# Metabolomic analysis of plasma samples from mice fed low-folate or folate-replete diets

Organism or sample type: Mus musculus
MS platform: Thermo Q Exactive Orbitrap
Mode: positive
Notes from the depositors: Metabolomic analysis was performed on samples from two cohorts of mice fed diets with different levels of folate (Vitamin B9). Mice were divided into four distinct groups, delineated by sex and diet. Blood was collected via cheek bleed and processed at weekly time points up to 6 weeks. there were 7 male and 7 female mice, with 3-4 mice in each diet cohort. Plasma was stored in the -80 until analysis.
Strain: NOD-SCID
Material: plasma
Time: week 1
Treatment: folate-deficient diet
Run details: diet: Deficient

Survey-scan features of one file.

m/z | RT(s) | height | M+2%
336.180 | 297 | 1.3e5 | -
280.121 | 297 | 1.1e5 | -
249.185 | 297 | 1.1e5 | -
421.200 | 297 | 1.1e5 | -
182.085 | 297 | 1.0e5 | -
83.049 | 297 | 1.0e5 | -
331.002 | 297 | 9.9e4 | -
84.620 | 297 | 9.7e4 | -
212.113 | 297 | 9.4e4 | -
322.847 | 297 | 8.9e4 | -
346.131 | 297 | 8.5e4 | -
239.149 | 297 | 8.4e4 | -
92.602 | 297 | 8.2e4 | -
166.123 | 297 | 7.1e4 | -
146.118 | 299 | 6.4e5 | -
120.077 | 299 | 5.2e5 | -
298.114 | 299 | 4.5e5 | -
883.776 | 299 | 4.5e5 | -
210.050 | 299 | 3.7e5 | -
90.066 | 299 | 3.0e5 | -
404.218 | 299 | 1.8e5 | -
359.265 | 299 | 1.6e5 | -
842.735 | 299 | 1.5e5 | -
338.144 | 299 | 1.3e5 | -
380.173 | 299 | 1.3e5 | -
396.168 | 299 | 1.0e5 | -
161.096 | 299 | 7.8e4 | -
829.553 | 299 | 7.5e4 | -
83.060 | 300 | 6.0e5 | -
190.086 | 300 | 5.6e5 | -
86.060 | 300 | 4.8e5 | -
212.105 | 300 | 3.6e5 | -
77.038 | 300 | 3.1e5 | -
176.121 | 300 | 2.9e5 | -
176.105 | 300 | 2.7e5 | -
245.149 | 300 | 2.4e5 | -
370.354 | 300 | 1.9e5 | -
113.035 | 300 | 1.8e5 | -
244.064 | 300 | 1.4e5 | -
841.067 | 300 | 1.2e5 | -
840.397 | 300 | 9.8e4 | -
157.086 | 300 | 9.6e4 | -
89.729 | 300 | 9.4e4 | -
797.587 | 300 | 9.2e4 | -
546.355 | 300 | 9.0e4 | -
158.090 | 301 | 6.4e5 | -
883.442 | 301 | 6.2e5 | -
93.070 | 301 | 3.5e5 | -
129.109 | 301 | 3.4e5 | -
804.550 | 301 | 2.9e5 | -
129.099 | 301 | 2.6e5 | -
129.143 | 301 | 1.8e5 | -
91.971 | 301 | 1.7e5 | -
174.107 | 301 | 1.3e5 | -
168.150 | 301 | 1.2e5 | -
246.134 | 301 | 1.2e5 | -
164.092 | 301 | 9.4e4 | -
208.191 | 301 | 9.4e4 | -
244.133 | 301 | 7.8e4 | -
886.116 | 302 | 4.1e5 | -
199.116 | 302 | 2.5e5 | -
884.110 | 302 | 2.3e5 | -
933.959 | 302 | 2.3e5 | -
128.107 | 302 | 2.3e5 | -
92.008 | 302 | 1.9e5 | -
119.069 | 302 | 1.7e5 | -
549.300 | 302 | 1.5e5 | -
774.596 | 302 | 1.4e5 | -
84.620 | 302 | 1.4e5 | -
269.034 | 302 | 1.3e5 | -
934.460 | 302 | 1.1e5 | -
79.054 | 302 | 1.1e5 | -
89.842 | 302 | 1.0e5 | -
153.091 | 302 | 7.6e4 | -
262.144 | 302 | 7.4e4 | -
829.084 | 303 | 8.6e5 | -
167.083 | 303 | 4.1e5 | -
207.113 | 303 | 3.9e5 | -
91.054 | 303 | 3.6e5 | -
120.046 | 303 | 3.5e5 | -
166.029 | 303 | 3.0e5 | -
90.066 | 303 | 2.7e5 | -
114.073 | 303 | 2.2e5 | -
87.511 | 303 | 2.2e5 | -
217.140 | 303 | 2.2e5 | -
228.123 | 303 | 1.5e5 | -
746.568 | 303 | 1.4e5 | -
185.077 | 303 | 9.6e4 | -
887.452 | 303 | 9.3e4 | -
140.079 | 305 | 5.9e5 | -
103.087 | 305 | 3.6e5 | -
178.118 | 305 | 3.1e5 | -
886.785 | 305 | 3.1e5 | -
144.081 | 305 | 2.7e5 | -
151.098 | 305 | 2.7e5 | -
107.049 | 305 | 2.2e5 | -
90.055 | 305 | 1.9e5 | -
791.281 | 305 | 1.7e5 | -
87.063 | 305 | 1.4e5 | -
219.174 | 305 | 1.3e5 | -
120.066 | 305 | 1.3e5 | -
247.092 | 305 | 1.3e5 | -
148.076 | 305 | 1.2e5 | -
812.672 | 305 | 1.2e5 | -
558.323 | 305 | 1.2e5 | -
414.245 | 305 | 1.0e5 | -
166.079 | 306 | 5.8e5 | -
548.297 | 306 | 2.8e5 | -
121.078 | 306 | 2.7e5 | -
152.107 | 306 | 2.2e5 | -
269.074 | 306 | 2.1e5 | -
120.047 | 306 | 2.1e5 | -
89.618 | 306 | 1.8e5 | -
176.175 | 306 | 1.5e5 | -
120.088 | 306 | 1.5e5 | -
301.139 | 306 | 1.5e5 | -
933.457 | 306 | 1.5e5 | -
98.077 | 306 | 1.5e5 | -
110.078 | 306 | 1.4e5 | -
146.081 | 306 | 1.4e5 | -
782.257 | 306 | 1.3e5 | -
226.107 | 306 | 1.0e5 | -
87.044 | 306 | 9.6e4 | -
121.065 | 306 | 9.4e4 | -
200.092 | 306 | 7.8e4 | -
129.110 | 307 | 3.0e5 | -
169.084 | 307 | 2.7e5 | -
120.087 | 307 | 1.8e5 | -
87.175 | 307 | 1.7e5 | -
92.045 | 307 | 1.7e5 | -
794.603 | 307 | 1.3e5 | -
192.102 | 307 | 1.2e5 | -
128.097 | 307 | 9.3e4 | -
87.287 | 307 | 9.1e4 | -
280.162 | 307 | 8.3e4 | -
416.027 | 307 | 8.0e4 | -
882.773 | 308 | 6.3e5 | -
212.087 | 308 | 5.1e5 | -
212.106 | 308 | 4.6e5 | -
120.117 | 308 | 2.3e5 | -
212.109 | 308 | 1.7e5 | -
199.169 | 308 | 1.5e5 | -
127.098 | 308 | 1.4e5 | -
156.065 | 308 | 1.2e5 | -
151.087 | 308 | 1.1e5 | -
689.558 | 308 | 1.1e5 | -
198.112 | 308 | 1.1e5 | -
92.082 | 308 | 1.1e5 | -
115.050 | 308 | 1.0e5 | -
211.169 | 308 | 8.7e4 | -
243.149 | 308 | 7.4e4 | -
170.117 | 308 | 7.3e4 | -
220.077 | 309 | 2.0e5 | -
250.988 | 309 | 1.2e5 | -
208.108 | 309 | 9.9e4 | -
137.096 | 309 | 8.2e4 | -
165.076 | 309 | 7.7e4 | -
886.451 | 310 | 4.3e5 | -
213.094 | 310 | 3.8e5 | -
328.139 | 310 | 2.3e5 | -
142.086 | 310 | 2.2e5 | -
394.189 | 310 | 1.9e5 | -
151.061 | 310 | 1.6e5 | -
229.199 | 310 | 1.1e5 | -
179.093 | 310 | 9.3e4 | -
781.254 | 312 | 2.3e5 | -
74.096 | 312 | 1.7e5 | -
173.117 | 312 | 1.0e5 | -
185.092 | 312 | 1.0e5 | -
746.604 | 312 | 9.1e4 | -
92.676 | 312 | 7.1e4 | -
168.069 | 313 | 6.2e5 | -
92.639 | 313 | 1.1e5 | -
184.118 | 313 | 9.1e4 | -
212.897 | 313 | 7.8e4 | -
189.073 | 314 | 4.7e5 | -
276.195 | 314 | 4.2e5 | -
302.171 | 314 | 1.7e5 | -
270.315 | 314 | 1.2e5 | -
861.425 | 314 | 1.1e5 | -
126.091 | 314 | 9.6e4 | -
887.562 | 314 | 9.3e4 | -
92.008 | 315 | 2.2e5 | -
90.066 | 315 | 2.2e5 | -
212.016 | 315 | 1.9e5 | -
226.180 | 315 | 1.2e5 | -
99.055 | 315 | 1.2e5 | -
163.075 | 315 | 1.1e5 | -
297.159 | 315 | 1.0e5 | -
856.580 | 315 | 9.5e4 | -
774.597 | 315 | 8.4e4 | -
119.090 | 315 | 8.3e4 | -
371.315 | 315 | 8.1e4 | -
115.095 | 315 | 7.9e4 | -
92.045 | 316 | 1.6e5 | -
422.184 | 316 | 1.3e5 | -
87.063 | 316 | 1.0e5 | -
284.124 | 316 | 9.5e4 | -
905.593 | 316 | 9.4e4 | -
215.094 | 318 | 2.6e5 | -
621.313 | 318 | 2.1e5 | -
139.098 | 318 | 1.5e5 | -
840.397 | 318 | 1.5e5 | -
271.166 | 318 | 1.2e5 | -
861.092 | 318 | 1.1e5 | -
311.132 | 318 | 9.9e4 | -
89.729 | 318 | 8.1e4 | -
103.087 | 319 | 4.8e5 | -
829.418 | 319 | 4.3e5 | -
423.183 | 319 | 1.8e5 | -
212.081 | 319 | 1.8e5 | -
160.097 | 319 | 1.2e5 | -
431.305 | 319 | 1.0e5 | -
142.098 | 319 | 1.0e5 | -
90.177 | 319 | 9.6e4 | -
138.103 | 319 | 9.2e4 | -
84.620 | 319 | 9.1e4 | -
92.639 | 319 | 9.0e4 | -
84.056 | 319 | 7.6e4 | -
193.088 | 320 | 5.8e5 | -
210.114 | 320 | 5.6e5 | -
314.088 | 320 | 4.9e5 | -
121.966 | 320 | 3.5e5 | -
313.091 | 320 | 2.5e5 | -
842.735 | 320 | 2.3e5 | -
192.091 | 320 | 1.5e5 | -
127.056 | 320 | 1.5e5 | -
445.165 | 320 | 1.5e5 | -
209.118 | 320 | 1.4e5 | -
413.124 | 320 | 1.3e5 | -
157.067 | 320 | 1.3e5 | -
836.744 | 320 | 1.3e5 | -
215.070 | 320 | 1.1e5 | -
310.147 | 320 | 1.0e5 | -
101.040 | 320 | 9.1e4 | -
836.543 | 320 | 9.1e4 | -
331.002 | 320 | 8.1e4 | -
414.121 | 320 | 7.8e4 | -
212.177 | 321 | 2.2e5 | -
91.971 | 321 | 1.9e5 | -
302.124 | 321 | 1.5e5 | -
840.733 | 321 | 1.3e5 | -
574.317 | 321 | 8.7e4 | -
864.576 | 321 | 8.4e4 | -
401.247 | 321 | 8.1e4 | -
213.160 | 321 | 7.4e4 | -
132.102 | 322 | 7.2e5 | -
312.128 | 322 | 3.1e5 | -
92.046 | 322 | 1.7e5 | -
200.128 | 322 | 1.3e5 | -
227.139 | 322 | 1.3e5 | -
173.137 | 322 | 1.2e5 | -
861.761 | 322 | 1.2e5 | -
286.139 | 322 | 1.1e5 | -
138.043 | 322 | 1.1e5 | -
113.047 | 322 | 1.1e5 | -
829.553 | 322 | 9.0e4 | -
167.034 | 322 | 8.8e4 | -
239.149 | 322 | 7.7e4 | -
134.071 | 322 | 7.1e4 | -
835.073 | 324 | 8.8e5 | -
455.188 | 324 | 7.0e5 | -
194.085 | 324 | 6.2e5 | -
228.098 | 324 | 6.1e5 | -
294.154 | 324 | 3.0e5 | -
439.185 | 324 | 2.7e5 | -
144.066 | 324 | 2.7e5 | -
159.028 | 324 | 2.6e5 | -
842.401 | 324 | 2.4e5 | -
829.753 | 324 | 1.8e5 | -
250.080 | 324 | 1.4e5 | -
182.085 | 324 | 1.3e5 | -
128.953 | 324 | 1.2e5 | -
151.112 | 324 | 7.7e4 | -
132.066 | 325 | 3.6e5 | -
255.134 | 325 | 9.0e4 | -
126.055 | 325 | 8.3e4 | -
140.143 | 325 | 8.0e4 | -
92.639 | 325 | 7.6e4 | -
237.123 | 326 | 1.4e5 | -
244.111 | 326 | 1.1e5 | -
152.082 | 326 | 8.9e4 | -
228.232 | 326 | 7.2e4 | -
573.314 | 327 | 2.0e5 | -
405.199 | 328 | 1.4e5 | -
178.086 | 328 | 8.2e4 | -
148.097 | 330 | 4.0e5 | -
182.027 | 331 | 3.1e5 | -
130.159 | 333 | 5.4e5 | -
430.302 | 333 | 4.6e5 | -
322.847 | 333 | 2.0e5 | -
326.844 | 333 | 1.5e5 | -
338.161 | 333 | 7.4e4 | -
165.102 | 334 | 7.1e4 | -
324.845 | 335 | 2.8e5 | -
215.035 | 335 | 2.2e5 | -
217.033 | 335 | 8.7e4 | -
121.072 | 337 | 6.5e5 | -
258.108 | 337 | 8.8e4 | -
303.968 | 337 | 8.2e4 | -
521.329 | 338 | 1.1e5 | -
186.185 | 339 | 1.9e5 | -
515.316 | 339 | 1.7e5 | -
223.033 | 339 | 1.1e5 | -
138.066 | 339 | 7.3e4 | -
231.074 | 340 | 3.4e5 | -
129.066 | 340 | 1.3e5 | -
85.028 | 340 | 9.5e4 | -
251.047 | 340 | 7.1e4 | -
136.076 | 341 | 3.2e5 | -
86.099 | 341 | 2.2e5 | -
139.113 | 341 | 1.1e5 | -
316.136 | 341 | 9.8e4 | -
139.075 | 341 | 9.2e4 | -
174.055 | 341 | 8.2e4 | -
102.066 | 342 | 6.3e5 | -
514.312 | 342 | 5.4e5 | -
132.106 | 342 | 3.4e5 | -
85.076 | 342 | 3.1e5 | -
132.061 | 342 | 2.6e5 | -
133.099 | 342 | 2.5e5 | -
146.118 | 342 | 2.2e5 | -
86.094 | 342 | 2.1e5 | -
86.075 | 342 | 1.6e5 | -
237.048 | 342 | 1.5e5 | -
94.065 | 342 | 1.4e5 | -
251.054 | 342 | 8.3e4 | -
139.112 | 342 | 8.3e4 | -
303.227 | 342 | 8.1e4 | -
371.217 | 342 | 8.1e4 | -
192.065 | 344 | 8.7e5 | -
370.233 | 344 | 2.8e5 | -
146.060 | 344 | 2.3e5 | -
235.050 | 344 | 1.9e5 | -
221.035 | 344 | 1.7e5 | -
86.118 | 344 | 1.3e5 | -
86.076 | 344 | 1.2e5 | -
92.045 | 344 | 8.7e4 | -
87.175 | 345 | 1.3e5 | -
120.044 | 345 | 1.1e5 | -
361.139 | 345 | 9.3e4 | -
194.886 | 345 | 7.9e4 | -
138.116 | 346 | 7.1e5 | -
85.028 | 346 | 6.6e5 | -
129.105 | 346 | 6.3e5 | -
163.087 | 346 | 9.3e4 | -
173.129 | 347 | 4.0e5 | -
176.066 | 347 | 3.3e5 | -
90.066 | 347 | 2.0e5 | -
89.618 | 347 | 1.3e5 | -
198.113 | 347 | 8.3e4 | -
277.199 | 347 | 7.2e4 | -
871.445 | 348 | 7.8e5 | -
676.207 | 348 | 6.2e5 | 13
873.784 | 348 | 3.1e5 | -
219.196 | 348 | 1.6e5 | -
90.177 | 348 | 1.1e5 | -
115.075 | 348 | 1.1e5 | -
84.620 | 348 | 9.7e4 | -
843.070 | 348 | 9.6e4 | -
831.570 | 348 | 9.1e4 | -
362.138 | 348 | 8.2e4 | -
326.109 | 348 | 7.5e4 | -
835.074 | 349 | 6.9e5 | -
116.107 | 349 | 3.8e5 | -
205.120 | 349 | 3.0e5 | -
520.340 | 349 | 2.2e5 | -
164.071 | 349 | 2.1e5 | -
87.511 | 349 | 1.6e5 | -
91.971 | 349 | 1.4e5 | -
87.174 | 349 | 1.3e5 | -
284.124 | 349 | 1.1e5 | -
422.184 | 349 | 1.0e5 | -
200.092 | 349 | 1.0e5 | -
152.082 | 349 | 8.2e4 | -
239.149 | 349 | 7.7e4 | -
159.113 | 349 | 7.2e4 | -
872.448 | 351 | 6.1e5 | -
103.955 | 351 | 4.0e5 | -
92.008 | 351 | 1.8e5 | -
873.116 | 351 | 1.3e5 | -
77.073 | 351 | 9.8e4 | -
165.076 | 351 | 7.9e4 | -
331.002 | 351 | 7.9e4 | -
92.732 | 351 | 7.6e4 | -
183.102 | 351 | 7.5e4 | -
221.092 | 352 | 3.6e5 | -
874.787 | 352 | 2.6e5 | -
204.103 | 352 | 2.1e5 | -
303.071 | 352 | 1.4e5 | -
92.045 | 352 | 1.3e5 | -
229.118 | 352 | 1.3e5 | -
371.315 | 352 | 1.1e5 | -
366.210 | 352 | 8.9e4 | -
226.107 | 352 | 8.6e4 | -
619.185 | 352 | 8.2e4 | -
124.039 | 353 | 9.1e4 | -
658.206 | 353 | 9.0e4 | -
396.168 | 353 | 8.4e4 | -
195.088 | 353 | 7.6e4 | -
